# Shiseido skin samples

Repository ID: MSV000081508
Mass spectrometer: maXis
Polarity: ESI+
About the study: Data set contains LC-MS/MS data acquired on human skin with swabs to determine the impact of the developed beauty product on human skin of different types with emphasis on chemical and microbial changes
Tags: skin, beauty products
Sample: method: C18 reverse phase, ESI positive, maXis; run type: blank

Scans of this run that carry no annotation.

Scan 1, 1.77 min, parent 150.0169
84.960;31,
106.037;31,
120.975;34,
125.031;41,
139.032;46,
139.052;37,
145.017;52,
146.026;38,
150.014;100

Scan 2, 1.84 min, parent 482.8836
175.131;20,
254.885;20,
262.919;25,
273.145;16,
281.065;17,
299.146;21,
301.909;40,
313.834;17,
314.855;36,
324.805;18,
339.122;20,
342.362;21,
352.876;16,
365.967;19,
368.885;35,
374.816;30,
374.917;23,
386.890;27,
389.369;18,
392.832;20,
394.835;16,
396.851;34,
403.919;20,
405.419;23,
408.812;30,
411.112;23,
414.038;27,
417.812;17,
428.854;77,
439.065;18,
446.874;18,
446.913;23,
452.490;23,
464.880;100,
466.875;26,
482.886;40

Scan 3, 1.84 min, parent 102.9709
84.959;100,
85.960;15,
92.527;19,
99.535;21,
102.972;84

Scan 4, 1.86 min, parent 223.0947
90.975;6,
141.957;2,
152.952;6,
170.054;8,
183.097;7,
191.940;4,
201.210;3,
206.980;7,
207.100;4,
212.939;5,
214.911;6,
216.062;6,
223.094;100

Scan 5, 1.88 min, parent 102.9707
79.026;19,
84.958;100,
88.024;41,
94.993;16,
97.030;24,
102.970;40

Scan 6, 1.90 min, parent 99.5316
79.020;87,
88.024;100,
91.029;37,
97.008;19,
97.029;36,
98.030;17

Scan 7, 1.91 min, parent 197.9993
84.959;29,
163.067;37,
174.977;100,
175.025;27,
176.980;62,
177.030;16,
178.976;49,
180.942;25,
181.076;74,
192.982;33,
194.908;35,
195.058;24,
197.998;90

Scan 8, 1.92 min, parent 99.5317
78.037;21,
79.019;27,
82.016;19,
88.023;100,
88.095;5,
91.026;47,
97.028;84

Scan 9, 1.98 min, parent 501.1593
122.034;13,
181.083;12,
185.131;11,
200.033;14,
210.084;17,
239.057;8,
248.915;11,
269.046;10,
281.073;9,
290.895;8,
299.129;15,
303.944;16,
339.665;14,
342.920;10,
354.894;9,
369.101;10,
375.805;8,
377.046;10,
379.848;11,
379.907;9,
384.956;9,
386.977;12,
390.780;11,
390.896;10,
400.789;9,
414.867;9,
444.812;14,
445.782;8,
451.494;31,
460.833;10,
464.840;11,
468.815;14,
489.826;13,
498.493;25,
499.515;15,
501.165;100

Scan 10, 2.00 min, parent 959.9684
181.049;5,
200.033;1,
291.078;5,
428.840;5,
436.015;7,
534.790;7,
679.060;6,
703.711;5,
720.134;8,
722.942;8,
727.379;6,
729.260;1,
762.144;5,
762.975;3,
820.825;6,
894.753;5,
902.003;3,
950.396;3,
951.854;2,
959.963;100

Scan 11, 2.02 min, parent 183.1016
88.952;7,
93.070;9,
94.071;12,
97.968;19,
115.055;8,
119.996;9,
120.980;11,
124.975;10,
127.070;16,
130.978;10,
131.974;10,
133.977;18,
137.098;13,
141.962;8,
145.952;11,
152.066;2,
159.968;39,
159.997;17,
160.969;16,
161.097;7,
165.093;7,
171.047;14,
172.083;13,
172.962;6,
177.978;13,
178.970;5,
183.099;100

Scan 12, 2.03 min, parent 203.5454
132.989;12,
150.029;7,
151.035;15,
154.141;4,
164.923;9,
165.017;12,
166.959;28,
167.002;10,
177.005;10,
179.000;11,
183.031;47,
184.971;100,
187.051;10,
192.038;40,
197.011;16

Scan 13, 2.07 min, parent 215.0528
95.088;15,
97.994;12,
123.042;44,
125.039;26,
139.037;25,
140.042;18,
143.107;16,
144.957;14,
150.033;17,
151.038;20,
152.028;17,
156.013;20,
160.989;36,
165.022;25,
169.061;14,
172.988;16,
173.994;20,
174.027;36,
178.996;13,
179.040;20,
179.072;15,
182.830;13,
182.937;30,
183.043;33,
190.999;35,
192.039;100,
192.987;17,
197.010;17,
198.850;13,
202.953;20,
210.989;17,
211.012;21

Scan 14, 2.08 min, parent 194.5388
116.932;26,
126.041;18,
138.937;25,
139.044;23,
140.960;18,
150.033;20,
158.967;22,
163.039;12,
165.993;23,
169.068;15,
170.982;18,
174.021;7,
176.980;100,
177.177;10,
177.928;5,
182.064;18,
184.778;11,
184.951;10,
186.831;11,
186.884;8,
192.026;18,
192.984;18

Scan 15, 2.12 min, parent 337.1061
125.063;11,
128.085;11,
173.082;8,
202.042;16,
237.028;10,
247.087;13,
250.990;13,
254.892;11,
260.076;10,
263.160;8,
266.965;9,
271.083;8,
272.882;5,
274.920;10,
275.065;9,
277.227;7,
284.874;7,
284.974;6,
290.894;8,
291.105;8,
292.892;9,
294.095;12,
294.921;13,
294.969;9,
297.897;9,
301.050;8,
303.051;8,
304.940;11,
309.903;5,
318.905;12,
320.888;11,
321.005;12,
321.231;5,
327.093;13,
329.887;14,
337.108;100

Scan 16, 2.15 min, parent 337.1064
138.992;10,
163.040;10,
169.080;11,
170.007;14,
185.089;10,
195.876;15,
199.039;6,
229.073;4,
240.980;9,
244.862;9,
249.905;17,
253.891;17,
256.880;11,
260.914;14,
261.028;15,
264.866;13,
282.886;15,
283.119;10,
291.944;13,
292.898;8,
294.915;9,
298.918;8,
304.095;12,
304.177;6,
308.378;21,
308.913;19,
309.905;14,
310.914;15,
320.896;24,
321.039;8,
335.103;16,
335.182;10,
335.224;12,
337.105;100

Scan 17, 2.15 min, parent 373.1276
85.104;8,
97.029;7,
175.000;10,
202.045;8,
215.022;6,
220.094;6,
221.066;10,
226.999;10,
244.865;8,
255.089;6,
257.071;10,
260.913;10,
263.748;5,
277.025;6,
277.885;9,
284.840;6,
285.111;7,
299.868;9,
300.871;15,
302.858;8,
303.053;6,
318.869;9,
327.071;8,
343.080;9,
350.922;8,
354.901;5,
355.859;7,
355.916;9,
356.881;6,
357.076;7,
359.860;7,
363.112;7,
369.096;8,
371.128;7,
371.198;8,
373.125;100

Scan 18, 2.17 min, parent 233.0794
97.063;8,
172.965;15,
183.948;10,
198.937;7,
204.913;13,
205.038;13,
207.088;11,
216.944;17,
225.047;7,
230.930;8,
233.077;100

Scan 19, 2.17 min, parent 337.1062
80.878;2,
189.051;7,
222.906;2,
237.935;9,
245.070;6,
249.904;6,
253.020;8,
256.891;4,
272.834;8,
272.892;18,
273.063;4,
276.909;6,
278.876;2,
278.893;2,
280.865;7,
282.880;4,
290.971;10,
292.915;8,
294.915;3,
295.014;10,
298.897;8,
302.890;17,
305.132;4,
308.883;7,
308.913;6,
308.942;4,
310.922;6,
314.885;8,
317.025;7,
318.899;4,
319.179;6,
328.037;8,
328.862;8,
335.116;6,
335.165;4,
337.104;100

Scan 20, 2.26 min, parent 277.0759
98.978;16,
110.036;19,
143.042;16,
153.018;25,
169.050;24,
170.057;19,
172.034;23,
180.938;16,
182.935;24,
185.080;48,
185.902;28,
191.988;26,
194.908;17,
200.933;23,
207.015;18,
210.087;16,
212.924;18,
213.015;17,
215.070;25,
216.939;22,
217.000;20,
219.057;20,
230.936;19,
233.067;18,
234.955;67,
236.943;16,
251.071;19,
252.961;20,
256.072;25,
258.941;21,
259.064;51,
266.954;30,
268.069;100,
269.044;17,
273.113;17,
277.077;64

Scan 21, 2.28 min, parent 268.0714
97.029;19,
98.976;17,
146.997;36,
153.061;17,
154.066;19,
155.080;17,
165.061;18,
166.999;26,
167.070;20,
168.079;15,
169.052;16,
169.084;23,
176.984;16,
185.083;100,
187.095;25,
194.907;23,
195.907;17,
197.095;16,
203.047;16,
207.013;20,
213.014;19,
214.912;18,
219.014;32,
228.978;16,
231.048;17,
238.992;19,
242.908;23,
244.051;26,
249.116;13,
249.154;24,
250.911;22,
250.929;17,
251.975;17,
257.067;18,
259.065;76,
260.918;18

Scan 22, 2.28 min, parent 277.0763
97.028;8,
98.977;9,
124.993;8,
130.998;11,
153.055;14,
158.996;11,
169.048;12,
176.894;9,
182.057;8,
185.081;40,
185.905;10,
189.003;9,
197.079;14,
207.051;8,
214.047;16,
215.053;8,
216.939;8,
220.058;11,
222.916;8,
223.057;12,
229.070;12,
230.922;13,
231.025;10,
241.037;18,
242.899;8,
250.949;8,
255.067;8,
256.955;10,
257.965;8,
259.067;100,
259.907;9,
261.096;7,
265.051;15,
266.952;11,
268.068;78,
277.075;75

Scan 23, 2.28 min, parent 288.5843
97.968;9,
153.015;8,
165.011;8,
166.094;6,
169.049;17,
179.023;8,
181.044;6,
184.073;12,
185.009;7,
185.080;35,
187.090;7,
202.048;9,
203.084;8,
204.030;8,
207.028;7,
230.931;12,
232.063;11,
232.886;8,
233.070;7,
233.897;8,
243.016;11,
248.935;10,
256.040;9,
259.068;25,
259.192;9,
260.069;7,
260.907;9,
261.868;7,
268.070;100,
269.916;11,
271.042;9,
275.142;6,
277.076;53,
278.926;9,
280.079;6,
283.049;8

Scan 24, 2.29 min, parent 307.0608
97.036;15,
110.032;9,
145.046;12,
153.052;12,
158.994;10,
177.012;15,
185.084;70,
187.023;13,
200.025;12,
212.974;9,
216.974;10,
222.890;17,
223.056;12,
223.078;14,
224.070;10,
226.959;13,
234.989;24,
253.039;11,
257.074;12,
258.980;13,
259.066;100,
264.898;12,
268.069;66,
269.082;11,
269.706;15,
277.042;11,
277.074;65,
291.019;10,
294.990;13,
295.086;17,
297.069;14,
298.892;11,
300.078;15,
301.061;11,
305.028;12,
305.153;27

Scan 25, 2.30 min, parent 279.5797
98.975;6,
116.989;4,
124.991;7,
133.052;5,
153.054;10,
166.999;5,
167.025;5,
170.056;5,
179.026;5,
185.081;60,
186.085;7,
203.022;4,
209.045;4,
211.953;5,
212.054;4,
219.019;7,
223.056;21,
227.093;6,
232.063;5,
237.026;6,
243.018;6,
243.028;7,
259.067;70,
261.937;4,
268.070;100,
269.077;12,
271.011;6,
275.042;4,
277.074;37

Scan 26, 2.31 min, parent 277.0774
97.034;13,
110.037;11,
141.056;11,
145.049;11,
170.998;13,
177.011;21,
181.088;12,
183.014;12,
184.067;12,
184.091;11,
185.080;36,
187.044;20,
194.912;23,
195.079;13,
203.025;12,
206.883;16,
216.943;16,
219.024;11,
223.053;30,
224.893;27,
230.931;18,
234.953;26,
239.936;25,
240.898;17,
240.995;13,
242.999;17,
244.061;13,
252.077;13,
254.932;11,
259.065;47,
261.037;17,
266.049;12,
266.952;31,
268.073;100,
273.027;11,
277.074;49

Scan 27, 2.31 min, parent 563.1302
185.006;8,
217.013;7,
217.049;7,
219.017;6,
255.202;7,
301.028;9,
307.047;7,
329.054;7,
343.070;10,
351.061;10,
356.951;6,
373.086;7,
388.908;8,
396.824;7,
396.865;6,
399.144;9,
404.127;8,
404.846;7,
411.062;8,
427.087;12,
428.866;8,
460.801;8,
462.003;7,
468.507;7,
469.856;9,
497.059;9,
498.155;6,
509.428;7,
517.134;18,
518.106;7,
531.169;6,
535.131;18,
536.127;18,
544.583;7,
561.190;7,
563.123;100

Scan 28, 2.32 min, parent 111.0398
74.975;30,
79.018;52,
87.003;32,
88.024;99,
91.027;14,
92.988;10,
96.010;47,
97.029;100,
100.032;7,
100.047;5,
111.043;14

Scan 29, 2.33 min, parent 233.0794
98.975;12,
124.988;6,
137.100;17,
149.127;11,
151.071;11,
181.123;11,
187.960;15,
189.129;11,
191.040;11,
193.948;14,
194.023;17,
196.924;18,
198.928;8,
200.945;16,
207.049;9,
209.944;4,
210.996;12,
214.017;7,
219.021;12,
221.137;12,
222.081;14,
223.933;14,
233.080;100

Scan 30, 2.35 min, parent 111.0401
74.972;23,
79.018;28,
86.946;24,
88.025;100,
97.029;59,
99.917;21,
100.030;55,
107.020;32,
108.017;33

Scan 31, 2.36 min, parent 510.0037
153.051;15,
166.033;16,
200.037;21,
207.142;21,
213.012;17,
229.923;26,
232.927;15,
252.130;15,
270.003;15,
282.076;21,
321.930;19,
323.112;20,
346.321;24,
358.816;18,
359.081;15,
382.359;19,
403.827;23,
404.485;20,
429.854;20,
430.860;23,
434.473;24,
435.844;22,
439.796;21,
441.000;20,
446.861;16,
451.464;15,
451.492;15,
454.968;17,
465.668;19,
472.948;25,
473.190;14,
473.830;21,
480.092;15,
498.490;44,
507.497;100,
508.110;18

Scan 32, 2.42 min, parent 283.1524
74.985;3,
81.068;2,
117.099;2,
123.050;2,
145.101;2,
161.087;2,
161.132;2,
178.105;2,
191.038;2,
194.911;2,
194.933;3,
199.102;2,
206.885;2,
217.115;3,
217.989;2,
218.073;2,
224.117;2,
224.890;5,
239.047;2,
245.069;2,
247.095;2,
248.938;2,
250.898;2,
263.902;2,
265.073;3,
265.109;2,
265.141;10,
265.255;3,
266.903;3,
267.017;2,
270.915;3,
271.934;2,
273.182;2,
279.996;2,
281.142;4,
283.152;100

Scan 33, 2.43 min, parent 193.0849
110.978;11,
135.118;13,
136.952;8,
138.977;18,
151.067;11,
156.973;24,
158.968;12,
174.978;53,
176.023;15,
176.980;100,
177.104;20,
179.071;9,
184.850;6,
193.085;59

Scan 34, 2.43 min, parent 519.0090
95.008;35,
184.084;23,
203.965;16,
213.070;16,
227.005;18,
271.098;18,
287.995;22,
299.026;16,
301.050;17,
303.072;14,
307.970;26,
314.068;20,
321.923;23,
333.784;17,
337.101;15,
377.838;15,
385.339;19,
398.888;15,
414.019;17,
426.165;32,
427.902;29,
433.838;16,
434.189;15,
447.879;15,
452.173;16,
452.957;18,
459.449;18,
463.832;22,
469.322;17,
478.979;16,
490.403;16,
498.495;25,
501.990;17,
507.507;100,
508.004;46,
516.211;18

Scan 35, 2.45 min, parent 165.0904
84.962;11,
86.965;17,
88.950;8,
125.988;12,
131.019;17,
138.990;13,
145.047;8,
148.975;9,
154.059;16,
156.969;7,
165.090;100

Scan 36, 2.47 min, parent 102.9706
79.017;22,
84.959;79,
87.982;5,
88.023;57,
97.032;100,
102.973;35

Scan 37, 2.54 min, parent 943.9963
163.090;2,
165.059;3,
165.091;2,
221.117;2,
291.082;2,
319.064;2,
327.082;2,
327.109;2,
349.092;2,
349.121;3,
395.480;2,
417.050;2,
445.129;2,
464.102;2,
480.171;3,
483.184;12,
484.203;2,
501.201;2,
504.473;2,
535.782;3,
587.114;2,
613.393;2,
749.082;2,
763.603;4,
775.207;3,
783.145;2,
783.511;3,
788.409;2,
788.651;3,
805.034;6,
820.479;4,
823.709;4,
848.116;2,
875.584;3,
908.626;3,
943.991;100

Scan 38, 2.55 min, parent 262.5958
91.055;38,
99.043;48,
107.050;89,
131.091;32,
143.083;24,
147.084;43,
158.994;41,
161.092;31,
166.970;27,
169.086;48,
172.088;38,
174.056;54,
183.135;37,
189.988;50,
199.112;87,
200.127;43,
201.143;28,
211.959;37,
217.118;51,
220.064;31,
224.943;25,
227.079;52,
227.130;27,
228.068;34,
236.080;100,
240.029;50,
242.081;39,
244.941;21,
245.067;61,
246.901;26,
251.093;63,
252.088;32,
253.021;46,
257.085;42,
260.094;65,
261.020;27

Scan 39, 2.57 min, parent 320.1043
98.974;13,
101.059;10,
107.047;18,
158.996;16,
164.996;9,
167.072;20,
172.054;12,
177.012;9,
181.042;13,
183.006;11,
192.099;12,
193.772;9,
195.053;14,
196.916;10,
197.022;11,
197.047;10,
230.927;10,
233.085;11,
243.941;12,
249.112;21,
250.079;100,
255.054;10,
262.900;14,
263.020;10,
263.073;9,
263.105;12,
272.081;14,
275.071;10,
275.129;10,
284.096;10,
287.069;12,
300.055;10,
308.082;10,
310.082;13,
316.082;17,
320.102;58

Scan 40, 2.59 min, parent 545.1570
181.069;13,
189.088;10,
201.062;10,
219.018;14,
221.044;12,
235.015;12,
239.000;11,
249.946;12,
256.839;13,
303.119;13,
305.068;17,
313.078;16,
321.134;13,
343.352;13,
367.108;58,
368.113;13,
385.122;15,
386.124;22,
392.841;11,
401.793;12,
405.193;13,
428.293;11,
447.010;11,
447.522;11,
481.203;11,
489.665;11,
498.987;17,
499.145;100,
499.347;11,
500.156;61,
506.830;11,
507.996;18,
508.130;11,
521.647;11,
542.183;12,
543.172;12
